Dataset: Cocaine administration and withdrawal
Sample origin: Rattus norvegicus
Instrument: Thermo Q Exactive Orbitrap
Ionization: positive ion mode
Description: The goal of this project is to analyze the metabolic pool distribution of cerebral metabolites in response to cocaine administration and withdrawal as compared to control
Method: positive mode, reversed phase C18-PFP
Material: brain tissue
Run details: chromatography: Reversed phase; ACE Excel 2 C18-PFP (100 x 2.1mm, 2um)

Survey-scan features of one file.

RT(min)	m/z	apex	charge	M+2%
0.45	97.0	3.5e4	-	-
0.45	209.9	3.4e4	-	-
0.51	154.6	1.1e5	-	-
0.53	308.2	6.4e4	-	-
0.53	192.2	3.5e4	-	-
0.54	444.0	3.8e4	-	-
0.54	254.8	3.2e4	-	-
0.55	145.2	9.3e4	-	-
0.55	247.9	8.8e4	-	-
0.55	192.9	8.4e4	-	-
0.55	400.5	6.8e4	-	-
0.55	251.1	6.4e4	-	-
0.55	416.7	5.7e4	1	-
0.55	262.7	5.6e4	-	-
0.55	318.7	5.4e4	-	-
0.55	306.7	4.3e4	-	-
0.55	557.2	4.0e4	-	-
0.55	580.8	3.9e4	-	-
0.55	286.6	3.8e4	-	-
0.55	461.2	3.5e4	1	-
0.55	516.2	3.2e4	-	-
0.55	545.8	3.2e4	-	-
0.55	263.7	3.1e4	-	-
0.55	254.0	3.1e4	-	-
0.55	206.1	2.9e4	-	-
0.55	572.0	2.9e4	-	-
0.55	388.1	2.9e4	-	-
0.55	463.2	2.8e4	-	-
0.55	381.3	2.7e4	-	-
0.55	618.1	2.6e4	-	-
0.55	471.7	2.6e4	-	-
0.55	423.3	2.6e4	-	-
0.55	248.8	1.1e5	-	-
0.55	161.1	7.1e4	-	-
0.55	176.9	6.4e4	-	-
0.55	249.9	4.6e4	-	-
0.55	558.5	4.6e4	-	-
0.55	445.0	4.5e4	-	-
0.55	319.8	4.3e4	-	-
0.55	544.4	3.9e4	-	-
0.55	529.1	2.9e4	-	-
0.55	515.4	2.8e4	-	-
0.55	459.9	2.6e4	-	-
0.55	362.2	2.5e4	-	-
0.56	194.8	1.2e5	-	-
0.56	401.4	5.6e4	-	-
0.56	260.8	5.2e4	-	-
0.56	414.3	4.9e4	-	-
0.56	430.0	3.5e4	-	-
0.56	231.2	3.1e4	-	-
0.56	624.3	2.6e4	-	-
0.56	574.1	2.6e4	-	-
0.57	265.1	6.9e4	-	-
0.57	305.8	5.2e4	-	-
0.57	204.2	4.3e4	-	-
0.57	473.2	3.7e4	-	-
0.57	506.8	3.0e4	-	-
0.57	480.7	2.8e4	-	-
0.57	430.7	2.8e4	-	-
0.57	431.6	2.7e4	-	-
0.57	402.5	6.6e4	-	-
0.57	304.5	6.3e4	-	-
0.57	184.2	5.2e4	-	-
0.57	514.1	4.5e4	-	-
0.57	348.6	3.9e4	-	-
0.57	661.3	3.3e4	-	-
0.57	590.0	3.1e4	-	-
0.57	529.7	2.8e4	-	-
0.57	486.1	2.7e4	-	-
0.57	275.3	2.6e4	-	-
0.57	658.3	2.5e4	-	-
0.58	282.8	3.3e4	-	-
0.58	438.2	3.1e4	-	-
0.58	502.1	3.1e4	-	-
0.58	499.0	2.8e4	-	-
0.58	517.5	2.7e4	-	-
0.59	215.1	8.8e4	-	-
0.59	300.9	4.8e4	-	-
0.59	236.9	4.1e4	-	-
0.59	309.2	3.7e4	-	-
0.59	482.9	3.0e4	-	-
0.59	451.0	3.0e4	-	-
0.59	298.3	4.0e4	-	-
0.59	708.8	3.2e4	-	-
0.59	388.9	2.9e4	-	-
0.59	508.8	2.9e4	-	-
0.60	205.1	4.1e4	-	-
0.60	908.8	3.2e4	-	-
0.61	109.0	6.6e4	-	-
0.61	672.0	4.1e4	-	-
0.61	80.3	3.9e4	-	-
0.61	97.1	3.5e4	-	-
0.61	646.0	3.2e4	-	-
0.61	596.1	3.1e4	-	-
0.61	992.0	2.9e4	-	-
0.61	706.6	2.8e4	-	-
0.61	725.4	2.7e4	-	-
0.61	986.7	2.7e4	-	-
0.61	939.4	2.6e4	-	-
0.61	695.5	2.5e4	-	-
0.61	152.4	1.1e5	-	-
0.61	85.1	9.6e4	-	-
0.61	496.8	6.6e4	-	-
0.61	619.8	4.1e4	-	-
0.61	154.3	3.9e4	-	-
0.61	503.9	3.7e4	-	-
0.61	293.1	3.7e4	-	-
0.61	628.7	3.5e4	-	-
0.61	435.9	3.4e4	-	-
0.61	900.3	3.3e4	-	-
0.61	961.7	3.0e4	-	-
0.61	81.2	3.0e4	-	-
0.61	749.7	2.6e4	-	-
0.62	510.8	1.2e5	-	-
0.62	578.7	1.1e5	-	-
0.62	168.3	8.4e4	-	-
0.62	526.7	8.1e4	-	-
0.62	159.1	7.6e4	-	-
0.62	698.6	7.5e4	-	-
0.62	223.2	7.0e4	-	-
0.62	530.8	6.5e4	-	-
0.62	614.8	5.7e4	-	-
0.62	375.0	5.4e4	-	-
0.62	580.6	5.1e4	-	-
0.62	746.6	4.6e4	-	-
0.62	268.2	4.3e4	-	-
0.62	918.5	4.2e4	-	-
0.62	496.0	4.0e4	-	-
0.62	976.6	4.0e4	-	-
0.62	571.7	4.0e4	-	-
0.62	755.8	3.9e4	-	-
0.62	528.7	3.9e4	-	-
0.62	639.7	3.8e4	-	-
0.62	649.6	3.8e4	-	-
0.62	551.5	3.7e4	-	-
0.62	859.6	3.6e4	-	-
0.62	637.8	3.3e4	-	-
0.62	822.5	3.3e4	-	-
0.62	974.7	3.2e4	-	-
0.62	694.3	3.1e4	-	-
0.62	710.6	3.1e4	-	-
0.62	931.1	3.0e4	-	-
0.62	570.6	2.9e4	-	-
0.62	458.8	2.9e4	-	-
0.62	984.7	2.6e4	-	-
0.63	243.0	1.2e5	-	-
0.63	630.6	1.1e5	1	-
0.63	594.7	1.1e5	-	-
0.63	646.7	1.0e5	1	-
0.63	478.7	1.0e5	1	-
0.63	171.0	9.0e4	-	-
0.63	442.9	8.4e4	-	-
0.63	603.6	8.4e4	-	-
0.63	730.5	8.2e4	1	-
0.63	546.7	7.6e4	-	-
0.63	782.4	7.4e4	-	-
0.63	714.7	7.4e4	-	-
0.63	678.7	7.2e4	1	-
0.63	394.9	6.3e4	-	-
0.63	462.8	6.3e4	-	-
0.63	310.9	6.2e4	-	-
0.63	814.5	6.0e4	-	-
0.63	648.6	5.3e4	-	-
0.63	519.8	5.2e4	-	-
0.63	705.7	5.1e4	-	-
0.63	610.8	4.8e4	1	-
0.63	671.6	4.8e4	-	-
0.63	277.0	4.6e4	-	-
0.63	987.4	4.6e4	-	-
0.63	866.6	4.6e4	-	-
0.63	551.9	4.6e4	-	-
0.63	605.9	4.5e4	-	-
0.63	902.5	4.5e4	-	-
0.63	428.8	4.3e4	-	-
0.63	155.0	4.2e4	-	-
0.63	663.6	4.0e4	-	-
0.63	817.5	4.0e4	-	-
0.63	537.0	3.9e4	-	-
0.63	774.1	3.7e4	-	-
0.63	412.7	3.7e4	-	-
0.63	360.9	3.6e4	-	-
0.63	716.0	3.6e4	-	-
0.63	996.5	3.6e4	-	-
0.63	760.3	3.5e4	1	-
0.63	136.3	3.4e4	-	-
0.63	734.6	3.3e4	-	-
0.63	877.6	3.2e4	1	-
0.63	717.6	3.2e4	-	-
0.63	728.7	3.0e4	-	-
0.63	514.7	2.7e4	-	-
0.63	957.9	2.6e4	1	-
0.63	959.8	2.6e4	-	-
0.63	232.1	9.3e4	-	-
0.63	798.5	6.9e4	-	-
0.63	467.9	6.4e4	-	-
0.63	367.9	5.6e4	-	-
0.63	903.3	5.5e4	-	-
0.63	587.8	5.5e4	-	-
0.63	619.4	5.5e4	-	-
0.63	599.8	5.4e4	-	-
0.63	954.6	5.4e4	-	-
0.63	451.8	5.1e4	-	-
0.63	284.0	5.0e4	-	-
0.63	740.9	5.0e4	-	-
0.63	480.8	4.9e4	-	-
0.63	950.4	4.9e4	-	-
0.63	979.7	4.8e4	-	-
0.63	741.9	4.7e4	-	-
0.63	635.6	4.7e4	1	-
0.63	612.2	4.6e4	-	-
0.63	982.3	4.6e4	-	-
0.63	596.9	4.5e4	-	-
0.63	687.6	4.5e4	-	-
0.63	771.3	4.2e4	-	-
0.63	832.6	4.2e4	-	-
0.63	713.8	4.1e4	-	-
0.63	800.3	4.0e4	-	-
0.63	681.8	3.9e4	-	-
0.63	200.2	3.9e4	-	-
0.63	975.5	3.8e4	-	-
0.63	967.4	3.7e4	-	-
0.63	651.7	3.6e4	-	-
0.63	683.8	3.6e4	-	-
0.63	793.0	3.5e4	-	-
0.63	460.3	3.3e4	-	-
0.63	568.1	3.3e4	-	-
0.63	674.8	3.3e4	-	-
0.63	835.8	3.3e4	-	-
0.63	745.9	3.2e4	-	-
0.63	692.1	3.1e4	-	-
0.63	989.4	3.1e4	-	-
0.63	630.1	3.1e4	-	-
0.63	707.8	3.0e4	-	-
0.63	487.8	3.0e4	-	-
0.63	469.2	2.8e4	-	-
0.63	953.6	2.7e4	-	-
0.63	586.6	2.5e4	-	-
0.64	296.8	1.2e5	-	-
0.64	881.5	7.9e4	1	-
0.64	820.7	7.8e4	-	-
0.64	990.4	7.6e4	1	-
0.64	845.8	7.2e4	-	-
0.64	825.5	7.0e4	-	-
0.64	851.9	6.9e4	1	-
0.64	564.7	6.8e4	-	-
0.64	816.2	6.7e4	-	-
0.64	884.7	6.5e4	-	-
0.64	559.9	6.5e4	-	-
0.64	913.6	6.5e4	1	-
0.64	520.8	6.4e4	-	-
0.64	535.8	6.3e4	-	-
0.64	808.2	6.3e4	-	-
0.64	856.3	6.1e4	1	-
0.64	863.7	6.0e4	1	-
0.64	925.2	6.0e4	1	-
0.64	946.2	6.0e4	1	-
0.64	848.8	6.0e4	-	-
0.64	84.2	6.0e4	-	-
0.64	661.6	6.0e4	-	-
0.64	880.4	5.9e4	-	-
0.64	910.2	5.8e4	1	-
0.64	747.5	5.8e4	-	-
0.64	868.3	5.8e4	-	-
0.64	723.6	5.7e4	1	-
0.64	904.2	5.6e4	-	-
0.64	972.5	5.6e4	-	-
0.64	840.1	5.6e4	1	-
0.64	544.7	5.5e4	-	-
0.64	521.7	5.4e4	-	-
0.64	937.8	5.4e4	1	-
0.64	632.8	5.4e4	-	-
0.64	830.5	5.3e4	-	-
0.64	824.6	5.3e4	-	-
0.64	953.0	5.3e4	-	-
0.64	500.6	5.3e4	1	-
0.64	695.8	5.3e4	-	-
0.64	735.9	5.2e4	-	-
0.64	943.4	5.2e4	-	-
0.64	898.9	5.2e4	-	-
0.64	872.2	5.2e4	-	-
0.64	869.3	5.1e4	1	-
0.64	960.3	5.1e4	-	-
0.64	778.7	5.1e4	1	-
0.64	998.1	5.0e4	-	-
0.64	502.9	5.0e4	-	-
0.64	540.7	5.0e4	-	-
0.64	638.4	5.0e4	-	-
0.64	926.5	4.9e4	1	-
0.64	660.3	4.9e4	-	-
0.64	532.8	4.9e4	-	-
0.64	674.2	4.9e4	-	-
0.64	912.3	4.8e4	-	-
0.64	871.1	4.8e4	-	-
0.64	538.9	4.7e4	-	-
0.64	696.9	4.7e4	-	-
0.64	862.3	4.7e4	-	-
0.64	554.6	4.7e4	-	-
0.64	983.5	4.6e4	-	-
0.64	541.9	4.6e4	-	-
0.64	922.9	4.6e4	-	-
0.64	745.4	4.6e4	-	-
0.64	942.5	4.5e4	-	-
0.64	948.8	4.5e4	-	-
0.64	767.9	4.5e4	1	-
0.64	923.7	4.5e4	-	-
0.64	842.1	4.5e4	-	-
0.64	806.9	4.5e4	-	-
0.64	976.3	4.5e4	-	-
0.64	613.5	4.5e4	-	-
0.64	891.2	4.4e4	-	-
0.64	777.7	4.4e4	-	-
0.64	850.7	4.4e4	-	-
0.64	795.8	4.4e4	-	-
0.64	709.9	4.3e4	-	-
0.64	941.5	4.3e4	-	-
0.64	689.6	4.3e4	-	-
0.64	817.9	4.2e4	-	-
0.64	970.0	4.2e4	1	-
0.64	669.0	4.2e4	-	-
0.64	634.5	4.2e4	-	-
0.64	218.1	4.1e4	-	-
0.64	452.7	4.1e4	-	-
0.64	627.4	4.1e4	-	-
0.64	788.6	4.0e4	1	-
0.64	911.0	4.0e4	-	-
0.64	302.0	4.0e4	-	-
0.64	621.7	4.0e4	-	-
0.64	811.9	4.0e4	-	-
0.64	861.3	4.0e4	-	-
0.64	579.7	3.9e4	-	-
0.64	808.9	3.9e4	-	-
0.64	640.9	3.9e4	-	-
0.64	791.8	3.9e4	-	-
0.64	757.1	3.9e4	-	-
0.64	712.5	3.8e4	-	-
0.64	568.9	3.8e4	-	-
0.64	929.3	3.7e4	-	-
0.64	752.9	3.7e4	-	-
0.64	886.0	3.7e4	-	-
0.64	576.4	3.7e4	-	-
0.64	794.9	3.6e4	-	-
0.64	796.8	3.6e4	-	-
0.64	823.6	3.6e4	-	-
0.64	844.3	3.6e4	-	-
0.64	809.8	3.5e4	-	-
0.64	762.0	3.4e4	-	-
0.64	644.9	3.4e4	-	-
0.64	659.0	3.4e4	-	-
0.64	919.4	3.4e4	-	-
0.64	753.7	3.3e4	-	-
0.64	834.0	3.3e4	-	-
0.64	702.1	3.2e4	-	-
0.64	511.8	3.2e4	-	-
0.64	827.8	3.1e4	-	-
0.64	534.0	3.1e4	-	-
0.64	743.3	3.1e4	-	-
0.64	803.6	3.0e4	-	-
0.64	592.1	3.0e4	-	-
0.64	524.0	3.0e4	-	-
0.64	573.8	2.8e4	-	-
0.64	760.7	2.7e4	-	-
0.64	797.5	2.7e4	-	-
0.64	524.8	2.7e4	-	-
0.64	947.0	2.6e4	-	-
0.64	811.2	2.5e4	-	-
0.65	246.3	9.8e4	-	-
0.65	180.1	7.8e4	-	-
0.65	961.9	7.4e4	1	-
0.65	608.8	7.3e4	1	-
0.65	766.4	7.0e4	1	-
0.65	935.7	6.9e4	1	-
0.65	963.5	6.5e4	1	-
0.65	893.5	6.2e4	-	-
0.65	758.1	6.2e4	-	-
0.65	672.9	6.1e4	-	-
0.65	980.6	6.1e4	1	-
0.65	979.2	6.0e4	-	-
0.65	973.6	6.0e4	-	-
0.65	759.3	5.9e4	-	-
0.65	726.4	5.9e4	-	-
0.65	905.6	5.9e4	1	-
0.65	954.1	5.8e4	1	-
0.65	909.2	5.5e4	-	-
0.65	892.6	5.5e4	-	-
0.65	685.3	5.5e4	-	-
0.65	828.8	5.5e4	1	-
0.65	114.2	5.3e4	-	-
0.65	889.8	5.3e4	-	-
0.65	771.9	5.3e4	-	-
0.65	208.3	5.3e4	-	-
0.65	994.2	5.3e4	-	-
0.65	737.9	5.2e4	-	-
0.65	641.9	5.1e4	-	-
0.65	675.1	5.0e4	-	-
0.65	961.0	4.7e4	-	-
0.65	847.6	4.7e4	-	-
0.65	854.7	4.7e4	-	-
0.65	836.4	4.7e4	-	-
0.65	951.8	4.6e4	-	-
0.65	949.6	4.6e4	-	-
